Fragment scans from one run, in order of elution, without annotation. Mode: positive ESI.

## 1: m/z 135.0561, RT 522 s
strong (>30%): 120.0801 121.0878
medium (5-30%): 91.0606 106.0647

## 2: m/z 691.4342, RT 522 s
strong (>30%): 190.0632 215.1250 241.1168 331.1743 332.2967 337.1080 346.2574 349.1797 351.1745 378.2011 381.2965 447.3426 543.4085 689.4415

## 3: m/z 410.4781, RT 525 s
strong (>30%): 410.4723
medium (5-30%): 113.0596 123.0392 147.1160 182.0874 186.2209 189.0905 205.1890 216.0311 217.1617 220.1666 227.1402 297.1689 361.2188

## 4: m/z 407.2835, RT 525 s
strong (>30%): 95.0889 121.1019 181.1218 184.0734 237.1076 249.0841 251.1017 269.1455 275.1672 295.1567 319.1841 345.1328 369.4548 405.2502

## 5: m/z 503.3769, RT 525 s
strong (>30%): 149.0560 163.1418 183.0636 193.0798 220.1223 249.1124 261.1570 354.1911 358.2668 415.3573 441.4022 459.3183 501.3263 501.3829

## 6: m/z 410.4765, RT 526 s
strong (>30%): 133.0983 146.9976 161.0951 167.9970 185.0452 190.9422 225.0749 235.1324 281.1816 295.1203 297.1685 304.8688 307.1597 395.3796

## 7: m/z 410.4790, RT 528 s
strong (>30%): 410.4733
medium (5-30%): 95.0849 121.0996 135.0850 149.1312 161.0562 185.0399 189.0904 214.2413 242.2895 256.2589 293.2089 354.2020 407.3053

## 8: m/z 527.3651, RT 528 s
strong (>30%): 105.0689 151.0771 165.0743 182.9638 183.0643 185.0777 186.0795 207.0608 225.0723 226.0762 263.1515 331.0692 524.8593 527.3690

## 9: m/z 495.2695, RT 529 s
strong (>30%): 109.1015 110.8883 121.1063 165.1691 198.8217 203.0337 223.0375 248.1333 293.1607 333.2896 334.1694 363.2739 461.7614 493.2961

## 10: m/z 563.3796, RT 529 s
strong (>30%): 207.1408 211.1329 216.9213 226.9547 262.1551 337.1960 391.2476 392.2836 428.7985 504.3630 548.5618 561.3290 561.4103 561.4194

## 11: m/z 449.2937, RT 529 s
strong (>30%): 123.0856 165.1819 291.1374 337.1507 447.2323 447.2926
medium (5-30%): 121.0669 137.0632 137.1331 151.0895 337.2658 389.2424 393.2296 447.3328

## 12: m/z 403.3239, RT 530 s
strong (>30%): 107.0840 109.0641 109.1119 111.0812 123.1209 133.1031 177.0918 187.0272 191.0745 207.1494 241.0150 296.8877 401.2311 401.2590

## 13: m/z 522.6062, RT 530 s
strong (>30%): 177.0813 183.2063 189.0851 217.1940 225.0696 225.1201 262.0971 278.1864 335.1634 351.3613 360.8634 445.3458 456.3076 519.3074

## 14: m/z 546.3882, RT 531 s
strong (>30%): 119.0843 179.0685 183.0714 207.0648 225.0764 281.1382 432.2360 437.2128 489.3230 490.3137 543.4244 544.3683 544.4189 546.3813

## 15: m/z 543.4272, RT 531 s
strong (>30%): 179.0703 185.0751 186.0782 193.0879 197.0760 207.0642 225.0713 408.1291 434.2498 541.4218 543.4200
medium (5-30%): 151.1492 175.0844 203.1069

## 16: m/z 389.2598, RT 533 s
strong (>30%): 162.9104 163.1112 214.0929 227.2901 251.1236 253.0826 279.1298 333.0568 345.2472 387.2369 389.2543
medium (5-30%): 133.0640 205.0862 277.1415

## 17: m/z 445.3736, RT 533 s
strong (>30%): 123.0808 136.1256 141.0602 159.0619 163.0755 163.1086 193.0934 291.1132 334.3036 405.1791 415.3580 429.2473 442.3824 443.3180

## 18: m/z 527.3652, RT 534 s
strong (>30%): 161.0582 179.0707 185.0817 225.0749
medium (5-30%): 101.1003 163.1162 167.0788 183.0652 187.0378 207.0680 235.1309 459.3305 524.6082 525.2935

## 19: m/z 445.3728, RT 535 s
strong (>30%): 445.3671
medium (5-30%): 121.0710 121.0970 122.1069 179.0728 221.1198 238.1834 287.2614 288.2473 313.1674 371.2083 429.3171 442.3707 443.3462

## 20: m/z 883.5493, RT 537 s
strong (>30%): 471.1039 472.0985 473.1021
medium (5-30%): 172.1247 217.1029 255.2119 361.1960 445.3833 474.1014 475.0965 520.2496 549.3315 603.4003 772.9178

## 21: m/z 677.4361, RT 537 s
strong (>30%): 124.0834 134.9972 159.0846 207.0977 226.9569 249.1437 250.8934 261.1923 305.2480 392.2479 505.2639 674.4718 675.4361 675.6014

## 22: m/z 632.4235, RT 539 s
strong (>30%): 226.9503 233.0779 253.1082 262.1388 266.1410 293.1720 307.1483 309.1523 325.1696 563.3580 598.3898 629.4093 629.4228 630.3957

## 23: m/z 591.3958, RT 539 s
strong (>30%): 132.9883 164.1601 197.0742 199.0995 227.0681 259.1633 278.3423 413.2835 480.2954 489.4284 529.4434 589.3104 589.3740 589.4459

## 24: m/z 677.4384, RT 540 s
strong (>30%): 109.0848 120.1052 166.0988 195.1066 233.1819 291.1236 335.1632 349.3494 365.2889 491.2618 504.8533 567.4086 599.3104 675.3945

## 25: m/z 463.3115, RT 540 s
strong (>30%): 351.1782
medium (5-30%): 109.1014 120.9858 141.0535 142.0593 165.0590 182.0658 239.0528 352.0255 352.1849 353.1872 461.2823 461.3430 461.4746

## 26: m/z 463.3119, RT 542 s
strong (>30%): 351.1746 407.2482 461.3605
medium (5-30%): 135.0852 141.0566 170.9901 202.0509 237.1009 285.8000 290.1739 307.1254 325.1824 353.2008 391.1729

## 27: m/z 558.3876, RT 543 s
strong (>30%): 180.0734 197.0819 221.0434 234.1124 236.1241 241.0680 334.1245 446.2479 448.2663 500.3764
medium (5-30%): 223.0605 240.0924 447.2591 503.3152

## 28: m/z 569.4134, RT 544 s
strong (>30%): 127.0363 138.0671 159.1071 163.0752 164.0836 181.0504 181.0898 191.0727 207.0654 209.0789 226.9534 235.0597 253.0705 254.0731

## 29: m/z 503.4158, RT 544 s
strong (>30%): 123.1210 218.1485 249.1692 340.2953 391.2189 392.2182 393.2209 415.3925 433.2987 441.3315 485.3988 500.4107 501.3131 503.4083

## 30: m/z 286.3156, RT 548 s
strong (>30%): 150.0877 151.1164 153.0554 155.9673 161.0185 162.1063 165.0248 171.0655 176.0736 181.0522 183.0368 188.0754 198.1263 268.2060

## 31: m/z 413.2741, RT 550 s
strong (>30%): 171.0039 189.0168 301.1395
medium (5-30%): 109.1138 113.0531 180.1880 186.2276 190.0196 207.0284 257.2284 302.1504 304.1535 327.1157 411.3466

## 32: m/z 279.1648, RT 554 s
strong (>30%): 149.0224
medium (5-30%): 128.0567 157.9796 159.0923 160.9894 165.0898 174.1011 176.1027 187.1062 188.1448 203.1755 219.1814 247.1249 259.1283

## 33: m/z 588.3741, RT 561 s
strong (>30%): 149.0928 249.1788 250.1695 453.3668 503.2995 586.4819 588.3714
medium (5-30%): 125.0989 294.2876 335.2563 375.3163 417.3707 569.5122 585.4119

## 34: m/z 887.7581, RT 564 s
strong (>30%): 248.1283 266.1388
medium (5-30%): 194.1211 249.1296 267.1416 378.2681 379.2640 389.2642 423.2407 486.3539 502.8925 572.3834 573.3979 885.5473

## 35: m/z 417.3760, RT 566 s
strong (>30%): 97.0690 111.0875 128.0162 142.9742 204.1100 214.9969 286.1635 293.1302 297.2755 300.1029 331.2254 397.4449 403.2391 415.2005

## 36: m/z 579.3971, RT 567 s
strong (>30%): 158.9625 465.2410 577.3685
medium (5-30%): 137.1562 140.1513 195.1147 227.1219 265.1018 281.2917 389.2378 467.2575 483.5397 535.3272 545.3213

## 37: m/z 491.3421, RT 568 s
strong (>30%): 110.1057 129.0947 139.1096 149.0609 179.1850 189.1644 224.9375 279.1281 319.1449 379.2060 403.3107 488.3847 489.3529 489.3719

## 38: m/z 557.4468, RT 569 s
strong (>30%): 124.1255 175.9521 179.0335 179.7983 206.1765 221.0504 222.1080 223.0909 237.1253 367.2299 431.2622 495.3775 526.3186 554.3738

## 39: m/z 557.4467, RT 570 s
strong (>30%): 226.9565 284.2940 330.8886 557.4391
medium (5-30%): 123.1121 137.1355 231.1110 335.2328 360.3282 406.9364 492.3349 499.4334 554.3727 554.8778

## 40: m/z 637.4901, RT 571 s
strong (>30%): 115.0874 223.1466 226.9532 244.1302 269.1494 284.1433 353.2038 381.2699 383.3082 423.2867 465.3337 477.3210 577.4568 635.4090

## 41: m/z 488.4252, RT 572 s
strong (>30%): 95.0851 137.0936 158.9630 194.0851 233.1245 275.1641 277.1419 325.0892 331.2110 375.2542 485.3852 486.3926 486.4615 486.5047

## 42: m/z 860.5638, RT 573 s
strong (>30%): 272.1483 288.1939 338.3558 379.1700 380.3025 419.2805 421.4451 460.4112 487.5024 503.4195 726.4567 744.2019 858.5389 860.5618

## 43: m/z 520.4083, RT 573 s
strong (>30%): 250.1431 517.4697
medium (5-30%): 135.0113 191.1100 209.1183 229.1095 232.1338 251.1478 278.1406 296.1469 408.2749 459.3672 518.4547 518.8488

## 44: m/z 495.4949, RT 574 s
strong (>30%): 434.4739 477.4729 478.4749
medium (5-30%): 107.0800 109.0988 157.9923 180.1759 208.1654 226.9507 249.0813 282.3183 286.3085 429.0834 460.4568

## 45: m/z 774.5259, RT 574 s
strong (>30%): 133.0803 226.9540 227.9739 360.2302 362.9259 381.3258 389.2860 403.3199 501.9294 566.3246 593.3916 714.5235 771.5868 772.4889

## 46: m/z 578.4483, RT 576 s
strong (>30%): 123.0813 125.0588 137.0634 205.1237 215.0641 272.1582 297.1315 305.1476 313.8872 348.2014 482.5364 511.3863 575.3694 575.4954

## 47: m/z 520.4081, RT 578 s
strong (>30%): 250.1433 278.1386
medium (5-30%): 149.0949 151.1482 173.0941 219.1008 233.1917 251.1442 254.2797 279.1403 296.1487 297.1480 447.2924 464.5312

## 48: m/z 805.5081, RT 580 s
strong (>30%): 415.1756 471.2417 527.2996 528.3015 563.2259 802.5833 803.5475 805.5024
medium (5-30%): 415.2218 418.1865 581.2462 619.2898 675.3536 731.4204

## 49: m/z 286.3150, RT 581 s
strong (>30%): 105.0833 107.0881 121.0995 155.0886 174.0643 175.0609 185.1186 186.0594 188.0723 200.0697 224.1410 244.1676 272.1317
medium (5-30%): 268.1981

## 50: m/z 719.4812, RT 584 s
strong (>30%): 719.4706
medium (5-30%): 226.9524 247.8226 263.0885 283.1574 378.9001 389.2477 403.2861 467.5470 527.3686 563.3901 592.3307 717.4417 717.5026

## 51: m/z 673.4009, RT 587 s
strong (>30%): 605.4035 606.4073
medium (5-30%): 164.0813 225.0802 294.1288 545.3718 547.3855 602.4413 607.4061 612.4698 670.4586 671.3922 671.4694 671.5173

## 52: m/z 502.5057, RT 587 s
strong (>30%): 390.2639 393.2248 425.3397
medium (5-30%): 125.0966 149.0562 165.0873 167.1472 213.1478 217.0915 285.1241 300.8827 307.1545 446.3210 485.4086

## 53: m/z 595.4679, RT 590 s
strong (>30%): 181.0897 192.1407 218.1278 220.0977 225.0768 236.1280 237.1315 262.1044 264.1268 265.1256 282.1284 338.2093 593.3792
medium (5-30%): 263.1196

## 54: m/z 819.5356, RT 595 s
strong (>30%): 349.1320 466.5368 467.5336 519.3625 755.4807 819.5235
medium (5-30%): 226.9548 294.9535 324.1210 520.3700 523.6059 633.3018 669.4312 817.4603

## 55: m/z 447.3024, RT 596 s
strong (>30%): 165.0950 193.1269 250.1881 251.1239 259.0250 305.2414 307.1674 359.1907 363.1774 419.2049 445.2265 445.2682 445.3345 445.3657

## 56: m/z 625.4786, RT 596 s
strong (>30%): 163.0769 181.0496 207.0654 235.0613 253.0704 254.0718
medium (5-30%): 161.1402 164.0791 182.0518 191.0728 216.9266 279.1507 622.4270 625.4829

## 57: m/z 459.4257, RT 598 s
strong (>30%): 141.1288 153.0876 189.1729 248.1022 249.1805 342.0784 347.1809 393.2583 401.3432 414.3633 419.2418 446.2456 457.2288 457.3955

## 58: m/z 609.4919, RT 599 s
strong (>30%): 204.1395 276.1240
medium (5-30%): 200.9492 202.1237 230.1218 277.1343 294.1347 341.1992 350.1973 390.1937 502.3124 606.4044 606.4590 607.4022

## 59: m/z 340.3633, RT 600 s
strong (>30%): 69.0295 100.0763 102.0903 109.1014 111.1125 147.0966 195.1816 200.1962 229.2356 256.2677 262.2612 270.2790 279.1530 327.3533

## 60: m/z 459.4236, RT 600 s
strong (>30%): 127.0405 150.0928 193.0879 251.1298 263.1677 333.2783 373.2476 389.2381 393.2062 399.2717 419.2857 427.2375 447.2079 457.4105

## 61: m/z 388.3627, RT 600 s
strong (>30%): 109.1014 140.0501 149.0219 155.0661 175.0450 184.8875 205.0833 215.0608 234.1219 242.1470 248.1362 293.1271 319.1839 363.3399

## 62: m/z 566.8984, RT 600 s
strong (>30%): 158.9643 226.9510
medium (5-30%): 109.0993 112.1197 123.1230 203.1384 277.1912 310.1740 403.3248 407.3093 547.5502 563.3721 564.3973 565.3500

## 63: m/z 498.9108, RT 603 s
strong (>30%): 158.9630 226.9518
medium (5-30%): 113.0598 123.0836 135.0553 181.0846 198.9876 254.2881 348.9821 358.2261 391.2128 457.4059 496.3311 497.3737

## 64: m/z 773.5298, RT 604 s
strong (>30%): 226.9531 362.9257 773.5195
medium (5-30%): 145.0931 158.9643 205.1323 294.9383 373.0663 430.9219 466.5327 467.5452 498.9109 589.3987 729.6367

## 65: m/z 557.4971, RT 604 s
strong (>30%): 557.4915
medium (5-30%): 150.9723 197.1110 216.9207 226.9534 251.1305 279.1604 371.3400 432.2516 472.4124 511.4631 554.3826 555.3732 555.4335

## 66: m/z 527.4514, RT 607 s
strong (>30%): 527.4438
medium (5-30%): 167.0723 175.0187 252.8848 255.2914 264.9336 331.2214 332.1639 343.2786 459.4117 492.8159 524.4253 525.3321 525.8484

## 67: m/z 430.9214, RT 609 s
strong (>30%): 158.9627 237.1133 311.2978
medium (5-30%): 137.0937 165.0947 182.8995 219.1391 226.9525 261.1509 323.3047 331.2908 371.2426 375.2659 429.2738

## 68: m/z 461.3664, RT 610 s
strong (>30%): 127.0744 207.1181 249.0656 319.2329 403.2089 458.4938 459.2177 459.3373 459.4186
medium (5-30%): 149.0246 157.1703 303.1534 315.2180 333.1954

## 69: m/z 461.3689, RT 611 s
strong (>30%): 169.0486 179.0809 261.1502 275.1586 289.1266 306.2569 313.1957 331.8699 377.2957 393.2139 459.2589 459.3040 459.3406 459.4131

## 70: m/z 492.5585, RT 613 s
strong (>30%): 492.5516
medium (5-30%): 111.1481 135.0040 181.0519 218.9159 265.1731 270.3156 276.2078 352.1857 405.3232 433.2441 489.2775 489.3908 490.3090

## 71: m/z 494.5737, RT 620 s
strong (>30%): 226.9438 492.5497
medium (5-30%): 158.9647 159.8375 188.1148 225.0574 229.0490 270.3100 271.3169 383.2461 433.3564 451.4906 477.6735 492.2988

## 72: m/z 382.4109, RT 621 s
strong (>30%): 158.1550 172.1680
medium (5-30%): 95.0852 98.0994 103.0773 107.0883 110.1101 116.0720 135.0808 140.1422 147.1173 153.0828 308.3338 328.1360

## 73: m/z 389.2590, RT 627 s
strong (>30%): 123.0922 149.0253 233.0787 252.0929 262.1622 277.1782 311.1811 321.1749 333.2677 335.1889 341.1990 345.2400 347.2435 371.2511

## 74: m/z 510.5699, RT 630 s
strong (>30%): 254.2818 258.2745 261.1470 282.3129 286.3091 492.5498 493.5534 507.3206 508.5502
medium (5-30%): 163.0755 171.0392 256.3035 302.8670 445.4166

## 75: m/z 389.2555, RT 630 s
strong (>30%): 389.2511
medium (5-30%): 107.0859 110.1056 111.0453 184.2150 195.0953 255.1545 277.0983 287.1503 303.1511 303.2342 373.2398 387.1909 387.2325

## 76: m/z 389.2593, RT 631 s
strong (>30%): 149.0217 153.1265 178.9876 184.8876 231.8432 235.1297 279.1793 303.1370 319.2404 329.2109 341.2055 349.2336 350.8236 387.2846

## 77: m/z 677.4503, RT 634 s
strong (>30%): 677.4431
medium (5-30%): 151.1632 167.0728 270.9753 405.3007 506.2509 562.3913 575.3743 607.4006 616.5070 634.5017 663.4604 675.4744 675.5531

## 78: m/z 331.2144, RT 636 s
strong (>30%): 331.2105
medium (5-30%): 95.0871 158.9571 180.1460 188.1071 193.0803 201.8647 213.0436 240.2648 265.1775 275.1482 277.1790 315.2150 329.1863

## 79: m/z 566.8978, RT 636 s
strong (>30%): 158.9645 226.9531 564.3836
medium (5-30%): 131.1634 157.0608 179.0950 218.1636 321.1794 324.3295 331.2371 521.5687 563.4277 564.4343 565.3436

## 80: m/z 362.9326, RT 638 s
strong (>30%): 158.9676 226.9479 293.1735 319.2198 361.2266 361.2686
medium (5-30%): 90.9765 158.9930 217.0357 245.1234 263.1196 341.2688 361.1448 361.3075

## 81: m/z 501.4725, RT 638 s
strong (>30%): 158.9656 226.9514 498.5861 499.4074 499.4492
medium (5-30%): 195.0651 200.1373 235.0978 243.2108 251.0892 437.2349 445.3249 457.4351 499.5697

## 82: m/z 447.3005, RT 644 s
strong (>30%): 447.2943
medium (5-30%): 107.9675 123.1189 137.1381 165.0824 235.1347 291.1583 315.0840 331.2839 388.2924 389.2336 429.3311 445.2817 445.3394

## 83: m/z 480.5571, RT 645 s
strong (>30%): 111.1230 163.0781 173.0835 175.1766 193.0796 253.1018 254.2461 254.2831 258.2805 277.0818 343.0870 413.2636 465.5207 478.3353

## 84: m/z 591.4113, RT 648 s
strong (>30%): 191.1757 265.1808 266.1846 417.2892 529.4203 529.4567 588.4788 589.4370 589.5203
medium (5-30%): 201.1633 247.1781 321.2069 475.3011 588.4327

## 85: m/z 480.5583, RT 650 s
strong (>30%): 480.5514
medium (5-30%): 111.1191 116.0526 117.0733 165.0568 245.0053 249.1080 256.3137 258.2761 293.1346 371.2555 464.5256 477.3262 478.3707

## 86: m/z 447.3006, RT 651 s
strong (>30%): 137.1281 172.1210 179.1020 183.9609 193.0804 259.1276 272.1178 315.2310 341.1833 349.1516 356.1820 400.2659 439.9346 445.3632

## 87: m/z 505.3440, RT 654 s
strong (>30%): 164.0774 193.0848 335.1917 446.3573 457.2783 464.8403 503.2946 503.3087 503.3711 503.4037
medium (5-30%): 122.0650 256.2617 485.3691 503.8088

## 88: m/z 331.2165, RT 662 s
strong (>30%): 51.9392 125.9215 133.1032 159.1199 174.0907 201.0563 231.1927 234.0979 250.1125 268.2583 273.1111 273.1703 316.1372 329.1567

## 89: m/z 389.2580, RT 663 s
strong (>30%): 108.0520 109.1013 113.0616 115.0767 143.0811 149.0292 169.0047 214.1132 261.1471 329.1635 330.2151 346.8427 385.3525 387.2278

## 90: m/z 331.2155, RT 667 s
strong (>30%): 107.9651 149.0632 184.1097 213.0573 240.2737 263.1676 269.2563 316.1933 329.1743 329.2160

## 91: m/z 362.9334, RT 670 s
strong (>30%): 158.9641 361.1545 361.1996 361.2277 361.2708
medium (5-30%): 123.0413 140.1749 193.0784 217.0794 237.7722 249.1838 291.2390 295.1048 360.2253

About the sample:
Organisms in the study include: Acropora, Porites
Mass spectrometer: maXis
Preparation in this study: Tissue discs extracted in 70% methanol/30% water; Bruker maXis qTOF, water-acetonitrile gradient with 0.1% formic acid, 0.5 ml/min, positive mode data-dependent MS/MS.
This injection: transect sample: C; method: maXis qTOF positive mode; material: coral or algae tissue disc; extract: 70% methanol; setting: Flint island
Study: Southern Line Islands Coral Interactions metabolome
